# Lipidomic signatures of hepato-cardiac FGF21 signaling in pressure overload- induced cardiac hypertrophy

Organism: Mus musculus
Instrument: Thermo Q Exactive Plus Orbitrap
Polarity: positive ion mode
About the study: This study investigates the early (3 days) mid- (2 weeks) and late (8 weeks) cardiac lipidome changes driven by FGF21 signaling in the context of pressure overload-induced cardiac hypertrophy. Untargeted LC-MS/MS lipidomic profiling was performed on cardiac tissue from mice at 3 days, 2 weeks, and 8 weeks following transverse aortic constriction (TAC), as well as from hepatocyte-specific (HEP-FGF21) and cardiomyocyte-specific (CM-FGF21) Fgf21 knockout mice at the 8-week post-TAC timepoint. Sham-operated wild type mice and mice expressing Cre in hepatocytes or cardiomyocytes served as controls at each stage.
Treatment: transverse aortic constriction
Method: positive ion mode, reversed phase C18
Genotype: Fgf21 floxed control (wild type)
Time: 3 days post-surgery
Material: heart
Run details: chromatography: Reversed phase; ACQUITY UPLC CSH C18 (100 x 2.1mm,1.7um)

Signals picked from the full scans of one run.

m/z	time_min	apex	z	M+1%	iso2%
959.826	16.17	1.9e5	-	-	-
1002.821	16.20	1.7e6	1	59	-
1072.926	16.20	5.8e5	1	74	-
348.238	16.20	2.0e5	-	-	-
430.280	16.20	1.7e5	-	-	-
810.755	16.24	1.8e6	1	55	-
1028.863	16.24	1.5e6	1	81	-
360.238	16.24	3.0e5	-	-	-
376.232	16.24	1.8e5	-	-	-
408.295	16.24	1.5e5	-	-	-
957.786	16.27	1.6e6	1	73	-
1062.941	16.27	1.5e6	1	76	-
858.792	16.27	1.3e6	-	-	-
983.802	16.27	9.8e5	-	-	-
344.243	16.27	2.3e5	-	-	-
450.307	16.27	1.9e5	-	-	-
414.321	16.27	9.5e4	-	-	-
563.539	16.31	1.4e6	-	-	-
935.798	16.31	6.5e5	-	-	-
1054.878	16.31	6.5e5	1	63	-
960.837	16.31	3.4e5	-	-	-
976.875	16.34	5.5e5	-	-	-
474.306	16.34	2.1e5	-	-	-
478.300	16.34	1.6e5	-	-	-
364.232	16.34	1.6e5	-	-	-
227.128	16.34	1.5e5	-	-	-
386.253	16.34	1.5e5	-	-	-
388.232	16.34	1.5e5	-	-	-
486.343	16.34	1.4e5	-	-	-
424.363	16.34	1.4e5	-	-	-
692.523	16.34	1.3e5	-	-	-
1000.889	16.37	1.7e6	1	65	-
960.868	16.37	1.6e6	1	76	-
943.822	16.37	7.5e5	-	-	-
229.227	16.37	3.7e5	-	-	-
158.154	16.37	3.5e5	-	-	-
228.104	16.37	3.0e5	-	-	-
275.277	16.37	2.6e5	-	-	-
909.867	16.37	2.6e5	-	-	-
434.274	16.37	2.6e5	-	-	-
226.180	16.37	2.5e5	-	-	-
318.315	16.37	2.4e5	-	-	-
313.273	16.37	2.4e5	-	-	-
346.222	16.37	2.1e5	-	-	-
272.185	16.37	2.0e5	-	-	-
341.304	16.37	1.6e5	-	-	-
352.305	16.37	1.5e5	-	-	-
182.190	16.37	1.5e5	-	-	-
183.101	16.37	1.4e5	-	-	-
272.258	16.37	1.3e5	-	-	-
565.566	16.37	1.2e5	-	-	-
384.274	16.37	1.1e5	-	-	-
394.352	16.37	1.1e5	-	-	-
911.823	16.41	1.9e6	-	-	-
884.805	16.41	1.3e6	1	73	-
933.787	16.41	1.2e6	1	83	-
998.883	16.41	8.7e5	-	-	-
970.855	16.41	7.7e5	1	70	-
605.550	16.41	7.4e5	-	-	-
966.821	16.41	2.5e5	-	-	-
394.279	16.41	2.3e5	-	-	-
520.348	16.41	1.7e5	-	-	-
788.617	16.41	1.6e5	-	-	-
446.275	16.41	1.4e5	-	-	-
1004.838	16.44	1.8e6	1	73	-
1048.926	16.44	1.7e6	-	-	-
1074.942	16.44	1.2e6	1	76	-
1038.939	16.44	1.1e6	1	71	-
1089.961	16.44	6.3e5	-	-	-
1009.818	16.44	5.5e5	1	68	-
432.295	16.44	3.2e5	-	-	-
922.822	16.44	2.9e5	-	-	-
464.322	16.44	2.0e5	-	-	-
460.290	16.44	1.9e5	-	-	-
404.300	16.44	1.5e5	-	-	-
458.348	16.44	1.5e5	-	-	-
176.139	16.44	9.9e4	-	-	-
1030.879	16.48	1.9e6	1	84	-
1036.926	16.48	1.5e6	-	-	-
1064.956	16.48	8.2e5	-	-	-
386.290	16.48	1.2e5	-	-	-
168.102	16.48	1.1e5	-	-	-
760.586	16.48	1.0e5	-	-	-
838.786	16.51	1.6e6	1	57	-
1056.893	16.51	3.9e5	1	66	-
968.863	16.55	1.5e6	-	-	-
1050.940	16.55	1.2e6	1	74	-
1076.956	16.55	6.6e5	-	-	-
1018.878	16.58	7.8e5	1	73	-
591.571	16.58	6.9e5	-	-	-
962.852	16.62	1.9e6	1	72	-
936.809	16.62	1.8e6	1	59	-
603.534	16.62	1.8e6	1	37	-
909.787	16.62	1.5e6	-	-	-
935.803	16.62	1.5e6	-	-	-
577.518	16.62	1.4e6	1	33	-
988.899	16.62	1.0e6	1	63	-
1014.913	16.62	7.1e5	-	-	-
374.253	16.62	3.1e5	-	-	-
195.138	16.62	1.4e5	-	-	-
346.258	16.62	1.3e5	-	-	-
504.316	16.62	1.2e5	-	-	-
195.123	16.62	1.2e5	-	-	-
452.394	16.62	1.1e5	-	-	-
490.301	16.62	1.0e5	-	-	-
165.091	16.62	9.7e4	-	-	-
388.233	16.62	9.6e4	-	-	-
237.148	16.62	9.4e4	-	-	-
1040.956	16.65	1.7e6	1	63	-
894.848	16.65	9.9e5	-	-	-
961.818	16.65	7.6e5	1	90	-
534.364	16.65	1.4e5	-	-	-
447.314	16.65	8.1e4	-	-	-
938.849	16.69	1.7e6	1	60	-
912.835	16.69	1.2e6	1	69	-
1102.972	16.69	4.0e5	1	75	-
1058.910	16.69	3.1e5	1	80	-
987.832	16.69	1.7e5	-	-	-
164.143	16.69	1.4e5	-	-	-
342.227	16.69	1.2e5	-	-	-
1022.910	16.72	1.9e6	1	72	-
1050.940	16.72	1.9e6	1	65	-
1048.926	16.72	1.4e6	1	75	-
1064.957	16.72	1.2e6	1	74	-
1076.957	16.72	9.6e5	1	71	-
1090.972	16.72	8.1e5	1	75	-
1047.910	16.72	1.6e5	-	-	-
666.687	16.72	8.6e4	-	-	-
400.342	16.72	7.8e4	-	-	-
888.838	16.76	1.8e6	1	58	-
866.817	16.76	8.1e5	-	-	-
990.884	16.80	1.7e6	1	70	-
914.852	16.80	4.4e5	1	71	-
624.641	16.80	1.7e5	-	-	-
638.656	16.80	9.9e4	-	-	-
1021.898	16.83	6.5e5	-	-	-
1034.945	16.83	4.6e5	-	-	-
1048.962	16.83	3.8e5	-	-	-
1026.942	16.87	1.8e6	1	76	-
984.871	16.87	1.5e6	-	-	-
1054.973	16.87	1.4e6	1	72	-
990.941	16.87	1.2e6	1	76	-
1068.988	16.87	1.1e6	1	77	-
937.819	16.87	1.0e6	1	74	-
989.850	16.87	4.4e5	1	82	-
1001.905	16.87	3.7e5	-	-	-
339.344	16.87	7.5e4	-	-	-
355.284	16.87	7.5e4	-	-	-
1011.913	16.90	8.6e5	-	-	-
963.835	16.90	8.3e5	-	-	-
933.847	16.90	7.8e5	1	79	-
922.880	16.90	6.2e5	-	-	-
992.897	16.90	4.6e5	1	74	-
187.061	16.90	7.5e4	-	-	-
966.882	16.93	1.0e6	1	65	-
1060.926	16.93	4.8e5	1	75	-
922.859	16.93	2.6e5	-	-	-
1009.934	16.93	2.1e5	-	-	-
1050.977	16.93	1.8e5	-	-	-
1081.993	16.93	1.3e5	-	-	-
940.869	16.94	7.2e5	1	66	-
982.915	16.94	2.0e5	-	-	-
1024.962	16.94	1.4e5	-	-	-
884.843	16.94	1.1e5	-	-	-
1034.911	16.95	1.8e6	1	82	-
1078.973	16.95	5.3e5	1	68	-
1076.958	16.95	5.0e5	1	78	-
858.827	16.95	3.8e5	-	-	-
1104.989	16.95	2.9e5	1	87	-
1119.005	16.95	2.6e5	1	81	-
1050.943	16.97	6.6e5	1	80	-
1092.989	16.97	4.4e5	1	68	-
832.812	16.97	3.2e5	-	-	-
920.865	16.99	1.2e6	1	63	-
942.885	16.99	7.7e5	1	67	-
998.911	16.99	6.3e5	-	-	-
951.836	16.99	1.8e5	-	-	-
652.672	16.99	1.3e5	-	-	-
864.839	17.01	1.4e6	1	63	-
890.854	17.01	1.4e6	1	64	16
916.870	17.01	1.2e6	1	69	-
591.572	17.01	8.6e5	-	-	-
932.901	17.01	4.8e5	1	58	-
894.849	17.01	3.9e5	1	57	-
974.947	17.01	2.4e5	1	73	-
984.932	17.01	2.3e5	-	-	-
895.810	17.01	1.6e5	-	-	-
977.851	17.01	1.5e5	-	-	-
1037.930	17.03	4.8e5	-	-	-
958.917	17.03	4.2e5	1	77	-
936.873	17.03	2.0e5	-	-	-
617.587	17.03	1.6e5	-	-	-
1122.024	17.03	1.1e5	-	-	-
1108.008	17.03	9.6e4	-	-	-
625.644	17.03	7.3e4	-	-	-
992.901	17.05	8.8e5	1	75	-
1056.989	17.07	1.4e6	1	72	-
1072.008	17.07	9.6e5	1	39	-
966.885	17.07	7.3e5	1	65	-
992.871	17.07	3.2e5	1	34	-
